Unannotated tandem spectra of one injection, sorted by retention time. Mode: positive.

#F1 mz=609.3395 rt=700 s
(81.072 40) | (87.043 79) | (123.050 50) | (179.023 48) | (184.078 66) | (205.054 44) | (227.947 52) | (326.233 52) | (339.346 45) | (483.297 87) | (561.391 52) | (591.571 86) | (607.377 107) | (609.342 999)

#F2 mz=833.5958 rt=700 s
(146.982 73) | (184.073 999) | (185.078 106) | (624.500 48) | (645.475 34) | (646.488 135) | (647.491 76) | (770.490 89) | (771.485 36) | (829.561 215) | (830.560 200) | (831.564 46) | (833.593 224)

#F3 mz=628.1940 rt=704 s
(223.065 265) | (225.044 212) | (266.995 115) | (281.050 137) | (285.012 173) | (299.062 282) | (301.060 124) | (355.068 365) | (356.070 128) | (359.030 132) | (371.103 999) | (372.098 358) | (373.106 313) | (445.119 229)

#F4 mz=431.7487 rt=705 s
(97.104 327) | (124.998 999) | (152.977 308) | (157.015 308) | (163.012 663) | (183.041 373) | (184.079 308) | (219.028 588) | (229.001 383) | (270.057 318) | (277.072 887) | (342.984 318) | (364.687 383) | (419.257 598)

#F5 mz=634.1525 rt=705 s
(223.063 199) | (225.054 194) | (226.065 227) | (287.002 163) | (297.082 155) | (302.061 221) | (355.074 238) | (356.075 198) | (357.073 291) | (358.073 169) | (359.070 190) | (373.098 275) | (374.102 157) | (634.154 999)

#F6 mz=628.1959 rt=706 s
(207.034 117) | (223.064 475) | (225.044 208) | (266.998 136) | (281.050 143) | (285.008 278) | (297.079 119) | (299.062 208) | (355.070 496) | (356.072 229) | (371.102 999) | (372.101 204) | (373.099 157) | (445.121 137)

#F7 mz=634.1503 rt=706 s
(223.068 132) | (290.008 107) | (300.061 150) | (356.076 114) | (372.099 276) | (373.114 145) | (374.096 375) | (375.096 177) | (616.657 150) | (631.434 114) | (631.527 122) | (632.497 215) | (632.624 139) | (634.150 999)

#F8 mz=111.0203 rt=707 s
(79.000 239) | (83.060 122) | (88.005 541) | (89.006 234) | (97.009 999) | (98.997 322) | (100.014 351) | (102.956 93) | (106.012 219) | (109.019 136)

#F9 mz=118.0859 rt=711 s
(104.929 61) | (118.086 999)

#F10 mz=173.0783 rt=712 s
(121.076 78) | (125.067 76) | (130.062 93) | (132.080 49) | (133.928 42) | (169.950 54) | (173.079 999)

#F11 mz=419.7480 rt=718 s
(86.099 668) | (125.003 412) | (157.016 412) | (163.001 412) | (181.024 398) | (184.073 999) | (185.009 655) | (199.023 310) | (213.019 317) | (223.033 324) | (227.041 338) | (279.069 351) | (361.168 580) | (363.161 466)

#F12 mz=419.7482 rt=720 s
(86.095 421) | (124.997 234) | (163.014 320) | (177.018 234) | (182.997 306) | (184.071 459) | (191.035 354) | (207.070 263) | (223.021 311) | (331.667 249) | (361.171 999) | (362.168 291) | (363.168 497) | (364.168 330)

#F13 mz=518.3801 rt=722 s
(249.068 223) | (305.131 208) | (306.134 62) | (361.191 819) | (362.197 76) | (417.253 406) | (418.259 142) | (419.269 61) | (473.250 76) | (473.319 999) | (474.250 35) | (474.322 277) | (475.316 50) | (518.378 534)

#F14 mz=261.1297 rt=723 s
(177.015 115) | (203.145 132) | (218.907 57) | (228.882 78) | (244.117 54) | (261.132 999)

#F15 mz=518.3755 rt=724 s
(133.090 73) | (229.249 79) | (249.066 243) | (305.134 278) | (306.131 189) | (361.195 999) | (417.258 802) | (418.255 131) | (473.259 164) | (473.315 976) | (474.323 419) | (475.312 100) | (515.355 220) | (516.355 118)

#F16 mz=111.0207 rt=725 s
(88.004 693) | (91.008 261) | (92.010 297) | (97.011 999) | (98.009 702) | (100.006 189) | (101.012 297) | (106.017 666) | (109.020 531) | (109.045 189)

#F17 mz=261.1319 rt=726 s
(80.947 64) | (135.002 54) | (137.968 74) | (192.880 88) | (220.122 138) | (233.050 71) | (251.911 51) | (261.131 999)

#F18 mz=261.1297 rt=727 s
(134.995 80) | (149.059 94) | (189.095 66) | (193.884 77) | (199.114 87) | (225.124 122) | (241.832 73) | (259.278 77) | (261.130 999)

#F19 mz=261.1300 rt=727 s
(139.078 67) | (161.100 61) | (189.087 82) | (190.876 85) | (220.949 79) | (237.896 88) | (242.856 48) | (245.885 61) | (251.906 51) | (261.130 999)

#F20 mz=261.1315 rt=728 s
(134.997 108) | (184.888 41) | (188.081 48) | (216.986 65) | (220.867 51) | (236.912 36) | (237.906 58) | (238.877 31) | (246.893 79) | (254.865 60) | (259.280 51) | (261.130 999)

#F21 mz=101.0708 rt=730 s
(97.515 68) | (101.071 999)

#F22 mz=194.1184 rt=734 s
(80.951 108) | (135.042 154) | (138.054 117) | (153.111 104) | (153.956 100) | (163.089 108) | (171.954 87) | (178.111 75) | (194.120 999)

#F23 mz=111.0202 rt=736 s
(88.003 214) | (88.114 285) | (97.009 999) | (100.012 383) | (101.014 97) | (106.015 260) | (107.012 97) | (109.020 460)

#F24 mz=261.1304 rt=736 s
(80.947 102) | (90.978 93) | (116.971 53) | (184.896 121) | (220.863 77) | (228.155 111) | (233.895 124) | (251.907 62) | (261.130 999)

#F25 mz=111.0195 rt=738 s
(79.000 158) | (83.997 178) | (88.004 623) | (88.100 277) | (97.011 999) | (100.014 707) | (106.012 153) | (109.019 445)

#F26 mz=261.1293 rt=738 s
(132.990 98) | (142.069 86) | (180.873 52) | (184.883 34) | (214.995 46) | (220.162 37) | (220.880 95) | (230.878 98) | (236.901 49) | (261.129 999)

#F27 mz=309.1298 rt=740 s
(89.061 148) | (138.904 62) | (140.065 93) | (156.064 109) | (157.017 109) | (182.992 78) | (220.901 51) | (228.098 101) | (266.149 86) | (294.125 74) | (307.153 132) | (309.129 999)

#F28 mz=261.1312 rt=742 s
(80.947 76) | (123.117 110) | (147.086 70) | (170.829 73) | (175.095 60) | (206.115 60) | (215.888 73) | (221.078 86) | (231.909 56) | (234.895 90) | (237.890 86) | (238.885 56) | (255.913 56) | (261.130 999)

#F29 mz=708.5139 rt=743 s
(184.073 308) | (327.081 181) | (383.142 231) | (439.205 615) | (495.262 547) | (496.275 176) | (551.328 828) | (552.326 302) | (607.389 807) | (608.390 297) | (663.460 999) | (664.462 294) | (706.788 310) | (708.507 991)

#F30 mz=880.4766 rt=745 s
(86.096 68) | (184.071 75) | (246.908 83) | (288.975 49) | (303.988 80) | (305.978 999) | (306.978 250) | (307.978 85) | (575.505 50) | (576.496 75) | (611.462 55) | (860.504 50) | (878.590 63) | (880.474 972)

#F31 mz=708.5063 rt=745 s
(301.059 160) | (356.069 240) | (357.074 161) | (373.098 193) | (439.198 262) | (440.204 180) | (495.266 523) | (496.268 384) | (551.328 529) | (607.385 374) | (663.450 647) | (664.456 373) | (665.468 204) | (708.508 999)

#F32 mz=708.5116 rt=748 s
(383.143 139) | (439.206 278) | (495.267 554) | (496.265 215) | (551.330 446) | (552.328 184) | (607.392 539) | (608.396 325) | (609.394 80) | (663.453 843) | (664.457 279) | (665.460 155) | (706.773 53) | (708.513 999)

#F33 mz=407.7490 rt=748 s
(167.009 209) | (174.994 247) | (184.076 290) | (189.001 347) | (198.968 200) | (198.996 309) | (213.034 200) | (222.188 238) | (267.087 166) | (271.007 195) | (337.167 999) | (338.166 205) | (339.163 342) | (407.745 433)

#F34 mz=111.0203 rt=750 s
(78.997 546) | (88.004 426) | (97.012 520) | (100.014 999) | (109.022 373)

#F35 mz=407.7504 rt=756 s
(85.102 238) | (86.094 666) | (144.996 238) | (159.036 270) | (163.016 270) | (184.075 547) | (191.000 270) | (193.030 230) | (205.059 270) | (212.940 238) | (282.013 230) | (335.189 270) | (337.162 999) | (339.167 611)

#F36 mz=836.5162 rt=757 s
(146.981 88) | (184.071 142) | (185.987 62) | (373.210 58) | (509.202 106) | (721.480 87) | (722.483 67) | (780.547 185) | (781.557 102) | (832.581 91) | (833.610 110) | (834.489 62) | (834.599 145) | (836.515 999)

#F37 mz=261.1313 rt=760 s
(82.944 60) | (114.067 73) | (133.975 112) | (235.902 73) | (243.894 63) | (261.129 999)

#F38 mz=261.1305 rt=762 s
(90.980 94) | (125.035 101) | (126.970 76) | (162.130 108) | (164.920 83) | (176.115 90) | (189.083 90) | (189.124 65) | (219.159 79) | (233.911 130) | (236.885 69) | (238.041 94) | (243.889 97) | (261.130 999)

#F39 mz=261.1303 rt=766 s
(115.967 120) | (138.030 110) | (191.148 129) | (204.097 64) | (220.173 110) | (222.880 55) | (225.903 110) | (231.904 129) | (245.156 110) | (261.127 999)

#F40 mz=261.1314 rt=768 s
(80.951 134) | (115.054 48) | (116.977 41) | (134.999 60) | (197.964 60) | (203.102 72) | (204.108 53) | (215.105 55) | (220.867 50) | (239.899 48) | (245.060 81) | (251.914 57) | (255.917 62) | (261.130 999)

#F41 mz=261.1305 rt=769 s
(90.979 47) | (211.889 60) | (220.868 52) | (245.094 32) | (245.883 34) | (261.132 999)

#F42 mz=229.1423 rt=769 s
(89.902 175) | (129.973 82) | (145.945 149) | (150.118 123) | (175.101 89) | (182.879 67) | (184.169 74) | (186.944 78) | (188.074 59) | (188.908 93) | (189.131 85) | (201.115 52) | (210.106 97) | (229.143 999)

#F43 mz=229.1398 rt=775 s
(125.069 68) | (126.970 112) | (142.988 65) | (145.956 174) | (148.089 147) | (149.063 78) | (184.890 55) | (189.110 191) | (202.904 68) | (229.141 999)

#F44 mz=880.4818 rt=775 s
(81.070 101) | (226.013 81) | (284.008 75) | (294.978 100) | (305.980 999) | (306.985 190) | (307.983 85) | (525.083 60) | (575.507 77) | (629.485 62) | (877.106 66) | (878.445 98) | (878.562 66) | (880.474 950)

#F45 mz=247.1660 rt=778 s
(80.950 131) | (124.086 999) | (139.968 47) | (149.096 45) | (162.905 33) | (165.109 61) | (167.077 56) | (205.106 123) | (206.135 106) | (240.871 39) | (247.170 524)

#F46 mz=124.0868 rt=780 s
(107.059 11) | (124.087 999)

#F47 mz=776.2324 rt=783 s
(146.982 469) | (184.072 448) | (225.044 446) | (281.051 361) | (285.007 338) | (299.066 408) | (355.069 999) | (359.030 378) | (371.100 727) | (372.102 300) | (429.089 361) | (445.122 518) | (721.474 317) | (776.230 359)

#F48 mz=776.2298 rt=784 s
(146.983 197) | (223.065 491) | (266.999 185) | (297.078 182) | (299.060 446) | (355.070 659) | (356.072 388) | (359.026 294) | (371.101 999) | (372.098 242) | (447.113 178) | (597.488 265) | (721.484 216) | (773.607 184)

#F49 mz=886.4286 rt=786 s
(468.158 331) | (522.146 196) | (526.199 176) | (538.148 181) | (627.540 363) | (791.390 176) | (850.394 190) | (868.419 999) | (869.430 455) | (870.302 193) | (870.430 348) | (872.441 492) | (873.465 196) | (886.436 262)

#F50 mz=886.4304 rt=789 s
(202.876 134) | (226.918 161) | (245.924 121) | (623.496 126) | (850.396 267) | (851.419 189) | (868.422 999) | (869.425 459) | (870.428 225) | (872.453 356) | (873.451 149) | (883.437 164) | (883.499 146) | (886.422 255)

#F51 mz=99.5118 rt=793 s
(84.499 126) | (88.004 330) | (97.010 468) | (99.513 999)

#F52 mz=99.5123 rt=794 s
(83.084 197) | (88.004 393) | (97.010 999) | (97.105 213)

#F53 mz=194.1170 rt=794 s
(95.084 135) | (134.968 65) | (135.044 302) | (142.990 86) | (143.970 130) | (147.087 114) | (152.079 49) | (152.936 224) | (165.112 82) | (174.897 110) | (176.133 77) | (188.949 98) | (194.120 999)

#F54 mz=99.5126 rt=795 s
(78.998 179) | (83.998 109) | (84.945 68) | (88.005 752) | (92.947 87) | (96.004 76) | (97.010 999) | (98.000 71)

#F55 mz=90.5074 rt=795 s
(77.997 83) | (78.997 362) | (83.999 60) | (87.002 54) | (88.005 999) | (88.066 49)

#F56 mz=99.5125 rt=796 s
(78.981 83) | (83.997 64) | (88.005 975) | (88.995 115) | (92.949 72) | (93.926 32) | (96.989 40) | (97.010 999) | (97.106 98) | (97.136 43) | (98.007 115)

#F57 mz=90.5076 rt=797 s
(78.998 286) | (79.998 49) | (83.996 48) | (87.006 100) | (88.005 999) | (89.003 39)

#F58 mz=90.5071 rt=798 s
(79.000 88) | (87.005 68) | (88.004 999) | (89.003 73)

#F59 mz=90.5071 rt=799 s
(77.999 55) | (78.999 234) | (79.017 37) | (82.993 55) | (83.998 67) | (87.004 437) | (88.004 999) | (89.004 88)

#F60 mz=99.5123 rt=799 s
(77.981 43) | (79.000 74) | (79.016 36) | (87.004 184) | (87.073 37) | (88.004 577) | (89.002 183) | (89.970 30) | (92.946 40) | (92.989 31) | (93.002 30) | (96.008 70) | (97.010 999) | (98.007 135)

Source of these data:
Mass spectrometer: maXis
Study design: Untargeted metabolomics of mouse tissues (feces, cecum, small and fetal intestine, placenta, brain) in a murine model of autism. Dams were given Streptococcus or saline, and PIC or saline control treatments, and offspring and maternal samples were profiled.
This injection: run type: pooled QC
Project: CalTech murine model autism study
